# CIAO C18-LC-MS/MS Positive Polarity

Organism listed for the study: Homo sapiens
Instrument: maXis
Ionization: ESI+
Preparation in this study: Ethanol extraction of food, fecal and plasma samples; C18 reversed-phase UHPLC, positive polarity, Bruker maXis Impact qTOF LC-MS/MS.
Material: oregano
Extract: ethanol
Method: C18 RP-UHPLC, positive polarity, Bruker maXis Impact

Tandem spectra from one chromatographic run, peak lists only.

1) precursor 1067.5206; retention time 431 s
(135.0438 3)
(163.0383 100)
(164.0418 6)
(327.1631 7)
(335.2581 17)
(336.2616 6)
(373.1666 3)
(429.1934 4)
(465.2080 3)
(497.2943 14)
(498.2886 5)
(622.0336 4)
(627.2388 6)
(707.4285 4)
(708.4173 4)
(725.4218 7)
(887.4579 8)
(888.4609 4)

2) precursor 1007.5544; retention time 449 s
(97.0613 5)
(123.0411 7)
(123.0794 9)
(137.0567 7)
(155.0705 4)
(223.0954 5)
(253.1059 6)
(255.1194 5)
(267.1231 5)
(269.1371 8)
(283.1118 8)
(285.1343 6)
(413.1793 5)
(519.2153 5)
(610.4487 5)
(622.0303 9)
(921.4824 21)
(922.4935 16)
(989.5510 5)
(1005.5367 31)
(1007.5563 100)

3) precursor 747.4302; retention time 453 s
(123.0406 4)
(123.0817 1)
(137.0574 2)
(161.0951 1)
(177.0889 1)
(179.0651 1)
(181.0820 2)
(184.0729 2)
(193.0835 2)
(194.1280 2)
(195.0997 2)
(197.0761 4)
(209.0797 2)
(221.1153 1)
(223.0908 2)
(237.1073 2)
(251.1265 2)
(253.1401 2)
(255.1203 2)
(283.1159 1)
(297.1330 1)
(329.1575 1)
(335.2563 1)
(336.2599 2)
(345.1505 1)
(369.1519 3)
(385.1847 1)
(395.1723 1)
(431.1841 2)
(469.2069 7)
(470.2116 2)
(471.2187 2)
(497.3127 2)
(519.2946 15)
(520.2997 3)
(747.4312 100)

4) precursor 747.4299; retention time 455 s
(123.0784 2)
(137.0566 5)
(181.0848 2)
(184.0724 8)
(193.0818 3)
(193.1205 2)
(197.0793 4)
(209.0764 2)
(211.0929 2)
(223.0995 3)
(237.1100 2)
(239.0895 2)
(251.1239 2)
(253.1066 2)
(255.1197 3)
(269.1377 2)
(271.1127 2)
(283.1165 2)
(295.1542 3)
(309.1245 2)
(311.1513 2)
(323.1474 2)
(327.1409 2)
(337.1614 2)
(341.1577 2)
(357.1520 2)
(381.2037 2)
(385.1755 2)
(399.2128 3)
(401.1746 2)
(421.2285 2)
(469.2050 13)
(519.2905 10)
(520.3017 2)
(745.4150 3)
(747.4293 100)

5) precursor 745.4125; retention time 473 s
(123.0414 9)
(125.0608 3)
(137.0557 9)
(149.0577 2)
(165.0488 3)
(179.0658 3)
(184.0736 11)
(195.0963 5)
(197.0784 7)
(209.0773 4)
(211.0941 4)
(211.1335 4)
(223.0944 4)
(235.1311 4)
(237.1081 4)
(255.1243 4)
(267.1574 3)
(277.1415 4)
(283.1170 3)
(311.1451 4)
(327.1397 5)
(335.2589 3)
(341.1520 3)
(353.1520 3)
(357.1488 4)
(367.1744 3)
(399.1927 2)
(401.1778 3)
(427.2257 3)
(431.1877 3)
(467.1892 6)
(468.1897 2)
(519.2968 9)
(520.2896 5)
(743.3638 4)
(745.4141 100)

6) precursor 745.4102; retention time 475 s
(109.0621 3)
(123.0408 8)
(137.0572 5)
(181.0827 6)
(184.0713 8)
(195.0989 3)
(197.0760 6)
(209.0783 8)
(209.1155 3)
(211.0925 3)
(221.1183 4)
(223.0959 3)
(235.1294 3)
(237.1092 7)
(253.1012 6)
(255.1186 3)
(265.0993 3)
(267.1183 7)
(293.1328 4)
(295.1543 3)
(311.1460 4)
(323.1460 6)
(327.1363 3)
(329.1593 3)
(357.1504 3)
(385.1775 3)
(401.1790 4)
(403.2115 3)
(409.2346 3)
(423.2451 3)
(427.1875 3)
(467.1864 6)
(519.2949 16)
(520.2906 4)
(743.3939 3)
(745.4127 100)

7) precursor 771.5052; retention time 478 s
(123.0424 12)
(137.0564 9)
(165.0510 7)
(184.0724 51)
(195.0998 11)
(197.0786 9)
(209.0773 10)
(211.0945 7)
(223.0895 8)
(237.1083 9)
(267.1201 6)
(271.1177 6)
(277.1803 5)
(279.1202 6)
(283.1176 8)
(293.1392 8)
(295.1162 5)
(298.1390 6)
(339.1386 6)
(341.1602 10)
(351.1795 5)
(373.1935 6)
(397.1846 6)
(413.1727 5)
(425.2113 8)
(443.2293 6)
(457.2232 7)
(517.3995 7)
(535.4028 5)
(539.3686 5)
(592.4378 6)
(609.4514 100)
(610.4518 38)
(611.4552 6)
(769.3712 7)
(771.5121 22)

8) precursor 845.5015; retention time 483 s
(123.0424 10)
(137.0555 8)
(181.0838 4)
(184.0741 11)
(193.0802 3)
(197.0751 5)
(209.0768 8)
(211.0914 4)
(221.1183 4)
(223.0976 4)
(237.1090 3)
(251.1240 3)
(253.1002 3)
(269.1362 2)
(271.1180 5)
(273.1843 2)
(279.1187 3)
(295.1504 2)
(327.1346 3)
(341.1603 4)
(349.1972 5)
(350.1988 3)
(357.1501 3)
(395.2050 3)
(397.1809 5)
(399.1999 3)
(413.1766 3)
(441.2389 2)
(459.2109 3)
(467.1897 3)
(483.2488 3)
(519.2910 9)
(567.2770 3)
(759.4399 3)
(843.4780 7)
(845.5037 100)

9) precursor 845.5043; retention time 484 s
(123.0431 10)
(137.0549 11)
(179.0652 4)
(181.0832 8)
(184.0733 8)
(193.0850 4)
(197.0793 7)
(209.0780 6)
(211.0919 5)
(212.0968 4)
(221.1114 4)
(223.0933 6)
(237.1106 6)
(253.1013 4)
(267.1567 3)
(271.1025 4)
(295.1455 4)
(311.1424 6)
(329.1559 4)
(349.2002 9)
(350.2000 4)
(355.1776 4)
(415.1965 5)
(425.2053 3)
(443.2245 4)
(459.2176 3)
(483.2600 6)
(519.2921 8)
(567.2761 4)
(659.5956 5)
(759.4266 4)
(760.4241 3)
(827.4808 4)
(843.3923 5)
(843.4855 7)
(845.5012 100)

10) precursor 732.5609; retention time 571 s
(123.0413 6)
(137.0572 7)
(184.0725 100)
(185.0756 5)
(197.0775 5)
(209.0780 3)
(262.2522 9)
(280.2627 12)
(534.4880 6)
(552.4982 27)
(553.5029 12)
(570.5115 10)
(571.5119 5)
(730.5400 5)

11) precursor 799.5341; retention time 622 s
(123.0411 16)
(137.0583 5)
(181.0828 6)
(184.0725 91)
(185.0753 7)
(193.0816 5)
(195.0011 11)
(195.0995 8)
(197.0773 8)
(209.0776 10)
(223.0931 5)
(235.1326 4)
(237.1119 7)
(251.0860 4)
(251.1220 5)
(253.1048 5)
(271.1137 4)
(283.1144 4)
(295.1505 6)
(311.1443 6)
(341.1558 4)
(357.1473 4)
(369.1905 5)
(385.1806 5)
(399.1950 4)
(413.1798 4)
(419.1877 4)
(425.2183 4)
(437.2063 4)
(441.2098 4)
(455.2269 4)
(459.2176 4)
(519.2935 13)
(521.3101 9)
(657.5796 4)
(799.5355 100)

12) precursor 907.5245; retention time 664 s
(123.0404 3)
(193.0858 3)
(195.0999 3)
(197.0771 5)
(209.0766 5)
(211.0923 4)
(235.1289 3)
(255.1190 3)
(401.1780 4)
(475.2164 3)
(487.2100 3)
(541.2034 8)
(542.2117 5)
(569.2043 74)
(570.2054 37)
(571.2065 24)
(572.2103 5)
(597.1973 17)
(598.2014 12)
(599.2025 6)
(601.2263 16)
(602.2259 6)
(622.0300 7)
(628.2162 45)
(629.2236 100)
(630.2266 50)
(631.2204 18)
(632.2235 4)
(907.5124 5)

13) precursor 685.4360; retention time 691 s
(123.0409 5)
(123.0793 1)
(137.0554 2)
(179.0660 1)
(181.0859 3)
(193.0830 3)
(195.0977 3)
(197.0780 4)
(209.0766 3)
(211.0953 2)
(223.0928 2)
(237.1095 2)
(253.1026 3)
(253.1391 1)
(255.1187 2)
(295.1527 3)
(311.1478 2)
(323.1457 3)
(325.1608 4)
(327.1390 2)
(329.1570 2)
(337.1591 2)
(339.1377 2)
(353.1569 2)
(365.1943 2)
(367.1735 2)
(369.1545 1)
(369.1880 3)
(371.1709 1)
(381.1884 2)
(383.1685 2)
(383.2019 1)
(385.1863 2)
(397.1764 1)
(683.5998 2)
(685.4367 100)

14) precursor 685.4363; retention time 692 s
(111.0791 1)
(121.0621 1)
(123.0418 3)
(123.0815 1)
(137.0568 2)
(165.0514 1)
(181.0819 1)
(183.0619 1)
(193.0819 1)
(195.0990 2)
(197.0782 1)
(209.0778 2)
(235.1283 1)
(237.1078 2)
(251.1261 1)
(253.1048 1)
(267.1170 1)
(283.1139 1)
(295.1513 1)
(311.1469 1)
(323.1437 1)
(325.1636 1)
(329.1542 1)
(339.1412 1)
(341.1585 2)
(367.1690 1)
(369.1537 1)
(369.1868 2)
(379.1695 1)
(381.1866 2)
(385.1819 2)
(397.1791 1)
(415.1960 1)
(683.3304 1)
(683.6047 1)
(685.4352 100)

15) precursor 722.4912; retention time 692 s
(123.0405 4)
(209.0783 4)
(439.2027 16)
(440.2054 5)
(495.2661 92)
(496.2697 30)
(497.2711 4)
(551.3290 100)
(552.3326 37)
(553.3336 8)
(607.3909 91)
(608.3950 40)
(609.3982 7)
(663.4535 64)
(664.4564 26)
(665.4586 5)
(685.4362 57)
(686.4415 10)

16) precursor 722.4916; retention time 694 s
(439.2023 20)
(440.2051 5)
(495.2659 100)
(496.2698 29)
(497.2723 4)
(551.3282 93)
(552.3317 35)
(553.3364 7)
(607.3900 85)
(608.3940 37)
(609.3972 6)
(663.4525 59)
(664.4564 27)
(665.4593 6)
(685.4363 43)
(686.4402 8)

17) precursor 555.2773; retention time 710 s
(121.0607 31)
(123.0396 100)
(123.0792 58)
(123.1155 23)
(132.1005 23)
(137.0559 32)
(151.0746 24)
(153.0521 27)
(179.0676 48)
(179.1045 39)
(181.0837 60)
(193.0827 32)
(195.0997 37)
(197.0776 43)
(205.1551 28)
(209.0780 74)
(223.0909 40)
(235.1305 26)
(237.1078 74)
(239.1266 24)
(251.1269 44)
(253.1064 26)
(253.1374 27)
(255.1190 27)
(279.1182 32)
(283.1140 25)
(293.1327 44)
(295.1144 71)
(295.1512 49)
(309.1277 40)
(309.1669 36)
(311.1454 72)
(323.1476 27)
(329.1529 32)
(553.2686 41)
(555.2808 34)

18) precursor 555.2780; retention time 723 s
(123.0412 99)
(123.0818 21)
(137.0563 58)
(139.0735 20)
(163.0742 18)
(177.0873 18)
(179.0670 26)
(181.0830 44)
(193.0827 33)
(195.0990 42)
(197.0762 49)
(209.0770 55)
(211.0931 19)
(221.1132 26)
(223.0929 43)
(235.1314 31)
(237.1098 100)
(239.0878 22)
(251.1248 35)
(253.1048 30)
(253.1420 21)
(267.1190 25)
(277.1395 22)
(279.1223 20)
(281.1331 21)
(293.1342 21)
(295.1148 26)
(295.1491 39)
(309.1310 22)
(309.1631 27)
(311.1473 38)
(323.1470 20)
(353.1556 18)
(425.2127 20)
(553.2726 24)
(555.2830 19)

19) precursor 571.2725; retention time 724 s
(123.0411 100)
(137.0558 38)
(163.0731 17)
(165.0511 26)
(179.0668 31)
(181.0463 14)
(181.0840 31)
(193.0824 28)
(195.0979 29)
(197.0778 53)
(209.0775 43)
(211.0937 22)
(217.1029 16)
(223.0949 17)
(237.1092 40)
(251.0912 16)
(251.1246 17)
(253.1026 36)
(255.1166 25)
(265.1046 17)
(267.1183 24)
(279.1193 16)
(281.1370 19)
(283.1112 18)
(293.1357 18)
(295.1508 33)
(311.1422 36)
(312.1501 14)
(313.1262 14)
(313.1591 19)
(323.1457 24)
(325.1619 17)
(327.1366 25)
(329.1570 48)
(341.1584 14)
(569.2875 33)

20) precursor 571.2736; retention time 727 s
(123.0404 100)
(123.0808 26)
(137.0570 33)
(139.0713 20)
(153.0526 16)
(163.0736 16)
(177.0887 17)
(179.0669 20)
(181.0815 38)
(193.0827 26)
(195.0994 45)
(197.0793 58)
(209.0769 62)
(211.0935 23)
(221.1124 27)
(223.0962 26)
(235.1308 27)
(237.1077 53)
(239.0894 21)
(239.1258 16)
(251.1254 38)
(253.1038 31)
(253.1408 19)
(255.1183 29)
(265.1065 22)
(267.1194 27)
(295.1160 27)
(295.1512 42)
(309.1320 16)
(311.1442 29)
(323.1452 19)
(325.1656 18)
(327.1399 21)
(329.1557 35)
(381.1892 21)
(569.2932 20)

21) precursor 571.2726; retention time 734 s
(123.0420 100)
(137.0563 80)
(163.0726 23)
(165.0529 19)
(179.0680 26)
(179.1028 19)
(181.0828 76)
(183.0620 20)
(193.0829 29)
(195.0991 61)
(197.0777 56)
(209.0775 63)
(211.0916 28)
(221.1149 17)
(223.0914 40)
(235.1321 38)
(237.1090 61)
(239.1231 18)
(249.1099 18)
(251.1245 25)
(253.1042 33)
(255.1177 40)
(265.1057 19)
(267.1199 23)
(269.1354 26)
(271.1159 19)
(279.1197 19)
(295.1141 15)
(295.1513 38)
(297.1291 18)
(309.1300 17)
(311.1444 56)
(323.1451 30)
(325.1614 27)
(329.1570 39)
(569.2876 36)

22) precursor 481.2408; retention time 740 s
(121.0621 29)
(123.0408 94)
(137.0567 30)
(153.0525 29)
(163.0717 30)
(164.0803 17)
(177.0859 29)
(179.0680 59)
(179.1049 19)
(181.0832 47)
(191.0673 21)
(193.0835 52)
(195.0977 39)
(197.0764 18)
(205.0817 23)
(209.0770 32)
(221.1151 23)
(223.0947 31)
(235.0943 19)
(235.1289 42)
(237.1085 100)
(249.1104 22)
(251.1249 24)
(253.1047 14)
(253.1390 14)
(267.1161 31)
(277.1397 27)
(279.1189 26)
(293.1326 27)
(295.1519 49)
(307.1147 15)
(349.1606 14)
(351.1766 16)
(479.2185 17)
(479.2711 30)
(481.2435 39)

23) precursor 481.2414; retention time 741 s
(121.0618 41)
(123.0406 100)
(137.0564 40)
(163.0715 22)
(177.0878 34)
(179.0673 47)
(179.1055 28)
(181.0825 32)
(183.0636 18)
(193.0837 59)
(195.0985 38)
(197.0808 19)
(205.0836 16)
(209.0780 52)
(221.1141 56)
(223.0935 44)
(235.0926 22)
(235.1290 35)
(237.1087 95)
(249.1087 18)
(251.1249 52)
(253.1047 43)
(265.1403 16)
(267.1187 25)
(277.1413 29)
(279.1209 23)
(283.1128 17)
(291.1556 22)
(293.1388 26)
(295.1503 38)
(309.1667 24)
(323.1455 17)
(351.1768 23)
(479.2246 27)
(479.2666 33)
(481.2363 42)

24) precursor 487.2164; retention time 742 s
(121.0626 10)
(123.0403 75)
(124.0466 14)
(137.0575 31)
(163.0702 11)
(165.0871 14)
(179.0656 11)
(179.1047 27)
(181.0831 39)
(193.0835 32)
(195.0972 18)
(197.0788 43)
(209.0775 100)
(210.0803 17)
(211.0936 16)
(221.0782 12)
(223.0951 29)
(225.0739 16)
(237.1073 38)
(239.0874 16)
(249.1077 11)
(251.1288 10)
(253.1070 13)
(255.1196 13)
(265.1047 15)
(267.1225 15)
(271.1132 14)
(283.1134 28)
(297.1298 18)
(323.1472 10)
(325.1602 12)
(329.1573 12)
(341.1585 10)
(485.2440 12)
(485.3419 11)
(485.3889 15)

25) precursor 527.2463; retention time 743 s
(121.0628 14)
(123.0408 100)
(123.0762 15)
(137.0571 46)
(163.0703 16)
(165.0518 19)
(177.0900 16)
(179.0683 27)
(179.1039 15)
(181.0823 34)
(183.0616 15)
(193.0822 34)
(195.0988 27)
(197.0777 43)
(205.0821 18)
(207.0983 16)
(209.0775 75)
(221.1127 18)
(223.0930 39)
(235.1298 25)
(237.1085 35)
(251.1254 16)
(253.1034 17)
(255.1213 20)
(265.1028 14)
(267.1209 48)
(279.1198 26)
(281.1353 17)
(283.1160 37)
(295.1147 18)
(295.1496 18)
(307.1526 15)
(325.1645 15)
(329.1592 16)
(525.2983 20)
(527.2435 15)

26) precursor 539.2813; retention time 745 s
(123.0405 100)
(137.0565 33)
(165.0517 24)
(177.0880 26)
(179.0688 40)
(179.1040 25)
(181.0822 43)
(193.0838 43)
(195.0986 52)
(197.0791 39)
(209.0773 57)
(211.0927 22)
(221.1150 20)
(223.0939 49)
(235.1292 31)
(237.1094 86)
(251.1225 44)
(253.1046 24)
(263.1230 24)
(265.1035 18)
(267.1224 39)
(277.1403 23)
(279.1217 36)
(282.2779 38)
(283.1145 25)
(293.1342 54)
(293.1719 21)
(295.1131 47)
(295.1522 56)
(297.1329 22)
(307.1514 25)
(309.1295 24)
(309.1672 20)
(351.1773 23)
(537.2593 46)
(539.2781 34)

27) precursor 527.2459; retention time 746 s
(121.0632 19)
(123.0404 84)
(137.0572 31)
(163.0727 21)
(165.0517 29)
(179.0676 31)
(181.0826 57)
(191.0671 25)
(193.0830 21)
(195.1000 41)
(197.0783 64)
(207.0980 20)
(209.0764 100)
(211.0913 27)
(221.1132 32)
(223.0949 49)
(237.1112 53)
(239.0853 20)
(251.0907 23)
(251.1248 26)
(253.1056 19)
(265.1069 27)
(267.1191 45)
(271.1143 20)
(279.1191 33)
(281.0983 18)
(281.1367 18)
(283.1140 56)
(295.1494 24)
(297.1294 16)
(309.1627 24)
(323.1420 23)
(337.1601 20)
(351.1789 18)
(525.2667 23)
(527.2430 25)

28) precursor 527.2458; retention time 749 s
(121.0623 22)
(123.0408 100)
(137.0569 39)
(165.0513 24)
(179.0665 28)
(179.1034 25)
(181.0829 52)
(191.0685 31)
(193.0818 41)
(197.0776 47)
(207.0981 28)
(209.0757 71)
(211.0957 25)
(223.0929 52)
(235.1273 19)
(237.1098 50)
(238.1138 22)
(251.1236 33)
(253.1022 24)
(265.1035 19)
(267.1189 48)
(271.1165 22)
(277.1777 19)
(279.1177 25)
(281.1018 22)
(281.1363 32)
(283.1145 38)
(295.1132 22)
(295.1503 36)
(297.1301 21)
(325.1612 26)
(329.1553 21)
(337.1665 19)
(339.1428 19)
(341.1577 19)
(525.2697 25)

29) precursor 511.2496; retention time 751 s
(121.0621 37)
(123.0412 100)
(124.0424 15)
(137.0553 35)
(163.0720 17)
(165.0489 15)
(177.0864 20)
(179.0670 41)
(181.0821 41)
(193.0827 37)
(195.0972 17)
(197.0774 34)
(209.0762 72)
(221.1133 23)
(223.0931 45)
(237.1095 38)
(249.1078 21)
(251.1264 30)
(253.1020 21)
(255.1189 15)
(265.1024 34)
(267.1195 50)
(269.1360 15)
(277.1430 17)
(279.1223 18)
(295.1128 16)
(295.1529 24)
(297.1270 15)
(307.1518 24)
(309.1325 15)
(311.1449 20)
(325.1614 15)
(337.1598 14)
(353.1923 15)
(509.2596 41)
(511.2472 24)

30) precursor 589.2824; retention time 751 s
(123.0406 100)
(137.0571 69)
(165.0524 18)
(177.0885 26)
(179.0664 36)
(179.1025 21)
(181.0837 63)
(193.0818 34)
(195.0991 35)
(197.0776 60)
(209.0777 45)
(211.0961 40)
(221.1132 16)
(235.1317 22)
(237.1095 33)
(249.1093 18)
(251.1248 30)
(253.1047 30)
(255.1217 40)
(265.1069 20)
(267.1226 18)
(271.1133 35)
(279.1194 19)
(281.1363 18)
(283.1145 32)
(295.1494 18)
(309.1662 17)
(311.1470 33)
(327.1407 20)
(329.1541 37)
(345.1518 23)
(351.1777 16)
(587.4631 17)
(587.5014 20)
(587.5453 46)
(589.2854 17)

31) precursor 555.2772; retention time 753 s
(121.0614 20)
(123.0413 100)
(137.0565 40)
(163.0717 15)
(165.0520 12)
(177.0889 19)
(179.0674 32)
(179.1042 15)
(181.0829 46)
(193.0839 41)
(195.0984 36)
(197.0778 39)
(207.0989 12)
(209.0780 42)
(221.1151 16)
(223.0925 21)
(235.1290 26)
(237.1105 44)
(239.0901 19)
(251.1245 34)
(253.1080 28)
(253.1393 20)
(255.1223 15)
(267.1201 27)
(279.1205 14)
(281.1307 15)
(293.1378 24)
(293.1684 12)
(295.1193 19)
(295.1512 36)
(309.1302 16)
(309.1668 15)
(311.1465 30)
(351.1776 15)
(553.2891 23)
(555.2803 23)

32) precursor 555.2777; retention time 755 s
(123.0407 100)
(137.0575 39)
(153.0505 20)
(163.0727 20)
(164.0813 16)
(165.0516 19)
(177.0882 28)
(179.0670 31)
(179.1060 24)
(181.0839 56)
(193.0828 47)
(195.0985 41)
(197.0786 35)
(205.0852 19)
(207.0960 17)
(209.0775 49)
(221.1151 34)
(223.0924 27)
(235.1291 33)
(237.1080 55)
(251.1238 35)
(265.1039 20)
(267.1216 29)
(277.1389 29)
(279.1563 18)
(283.1140 19)
(293.1347 31)
(295.1157 46)
(295.1506 40)
(309.1302 19)
(309.1668 22)
(311.1451 40)
(323.1441 18)
(553.2619 24)
(553.2972 23)
(555.2759 27)

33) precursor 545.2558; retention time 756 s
(123.0412 99)
(137.0581 61)
(138.0617 14)
(165.0501 27)
(179.0686 24)
(181.0825 64)
(183.0618 14)
(193.0830 22)
(195.0981 22)
(197.0777 59)
(209.0779 100)
(211.0932 27)
(221.1153 31)
(223.0943 44)
(237.1110 31)
(239.1226 18)
(251.1290 15)
(253.1053 30)
(253.1413 14)
(255.1169 23)
(265.1052 18)
(267.1217 27)
(271.1149 25)
(279.1199 16)
(281.1342 15)
(283.1153 57)
(295.1178 18)
(295.1506 26)
(297.1282 30)
(305.1375 16)
(309.1296 20)
(323.1472 19)
(329.1537 19)
(487.4110 14)
(543.3919 23)
(543.4405 42)

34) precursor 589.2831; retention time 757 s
(123.0404 100)
(137.0562 62)
(165.0516 20)
(179.0670 32)
(179.1027 15)
(181.0814 28)
(193.0826 29)
(195.0991 31)
(197.0784 69)
(209.0782 35)
(211.0927 29)
(221.1158 17)
(223.0931 23)
(235.1317 20)
(237.1090 42)
(251.1242 26)
(253.1051 26)
(255.1203 28)
(265.1032 15)
(267.1172 19)
(271.1152 41)
(285.1292 17)
(295.1504 30)
(297.1295 15)
(307.1508 18)
(311.1459 26)
(323.1493 16)
(327.1443 17)
(329.1559 51)
(345.1518 17)
(357.1519 22)
(399.1977 18)
(587.3053 24)
(587.4109 17)
(587.4700 22)
(587.5437 33)

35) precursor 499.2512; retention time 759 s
(121.0607 12)
(123.0408 100)
(137.0573 35)
(163.0703 12)
(165.0515 13)
(177.0870 19)
(179.0659 25)
(181.0831 45)
(191.0675 12)
(193.0821 25)
(195.0982 32)
(197.0767 38)
(209.0774 40)
(223.0956 35)
(225.0709 11)
(235.1319 19)
(237.1096 61)
(249.1080 11)
(251.0881 19)
(251.1246 31)
(253.1018 31)
(253.1398 10)
(255.1205 16)
(267.1190 25)
(269.1358 11)
(283.1132 10)
(293.1365 21)
(293.1685 13)
(295.1516 29)
(309.1674 25)
(311.1467 19)
(325.1601 10)
(369.1877 18)
(497.2370 16)
(497.2669 14)
(499.2476 12)

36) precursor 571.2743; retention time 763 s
(123.0412 100)
(137.0573 48)
(163.0705 19)
(164.0781 18)
(179.0660 33)
(179.1025 17)
(181.0831 60)
(193.0822 35)
(195.0984 27)
(197.0788 60)
(207.1035 17)
(209.0774 71)
(211.0943 25)
(221.1149 18)
(223.0928 31)
(235.1307 16)
(237.1090 62)
(239.0898 17)
(251.1241 28)
(253.1035 25)
(255.1227 25)
(267.1196 28)
(271.1159 20)
(293.1381 17)
(295.1158 19)
(295.1504 33)
(297.1292 17)
(309.1311 17)
(309.1681 22)
(311.1469 36)
(313.1617 22)
(323.1455 19)
(325.1618 19)
(327.1407 18)
(329.1581 31)
(569.2885 18)

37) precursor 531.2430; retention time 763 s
(123.0408 100)
(137.0574 50)
(153.0500 11)
(164.0776 13)
(165.0516 24)
(179.0666 17)
(181.0825 49)
(191.0666 12)
(193.0842 29)
(195.0982 26)
(197.0785 67)
(198.0797 14)
(209.0782 56)
(211.0938 40)
(221.1146 15)
(223.0931 21)
(225.0716 12)
(235.1309 21)
(237.1093 43)
(251.0904 14)
(251.1259 16)
(253.1035 17)
(255.1204 20)
(267.1194 25)
(271.1128 23)
(279.1173 13)
(281.1360 20)
(283.1164 23)
(285.1276 11)
(295.1547 13)
(309.1693 11)
(329.1569 15)
(341.1542 17)
(385.1854 13)
(529.2586 21)
(529.4526 35)

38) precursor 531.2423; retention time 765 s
(121.0630 17)
(121.1019 17)
(123.0406 100)
(137.0566 85)
(151.0725 12)
(165.0507 24)
(179.0672 21)
(181.0831 34)
(183.0628 12)
(193.0830 24)
(195.0994 33)
(197.0777 65)
(207.0991 20)
(209.0774 46)
(211.0941 30)
(223.0932 15)
(235.1290 26)
(237.1071 45)
(239.0916 13)
(251.1226 15)
(253.1048 22)
(255.1186 37)
(267.1190 29)
(269.1364 14)
(271.1144 25)
(279.1197 21)
(283.1132 23)
(293.1697 18)
(297.1320 14)
(309.1661 14)
(311.1482 21)
(325.1633 13)
(329.1603 13)
(529.2669 29)
(529.3783 22)
(529.4567 28)

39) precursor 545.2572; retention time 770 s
(121.0610 14)
(123.0415 100)
(137.0562 64)
(165.0514 22)
(177.0883 17)
(179.0668 15)
(181.0836 53)
(193.0823 36)
(195.0986 39)
(197.0775 81)
(209.0785 94)
(210.0790 15)
(211.0923 25)
(221.1168 17)
(223.0928 44)
(237.1096 52)
(239.0878 19)
(239.1265 17)
(251.0874 14)
(251.1250 28)
(253.1019 23)
(255.1190 17)
(263.1240 15)
(265.1016 14)
(267.1194 44)
(271.1139 25)
(283.1140 44)
(284.1176 16)
(295.1492 24)
(311.1496 26)
(341.1534 17)
(357.1506 18)
(385.1797 14)
(543.2730 19)
(543.4346 31)
(545.2536 21)

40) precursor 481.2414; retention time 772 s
(121.0609 28)
(123.0418 100)
(137.0565 29)
(151.0718 18)
(165.0522 21)
(179.0682 35)
(179.1046 19)
(181.0823 51)
(193.0832 37)
(195.0983 53)
(205.0817 17)
(207.0988 22)
(209.0783 39)
(211.0947 18)
(221.1140 17)
(223.0932 38)
(235.0947 18)
(235.1317 36)
(237.1090 100)
(249.1071 22)
(251.0867 25)
(251.1238 34)
(253.1040 25)
(267.1197 26)
(277.1427 22)
(279.1194 17)
(293.1340 39)
(293.1740 21)
(295.1172 17)
(295.1496 50)
(307.1528 23)
(335.1797 21)
(349.1603 21)
(351.1789 25)
(479.2661 23)
(481.2463 36)
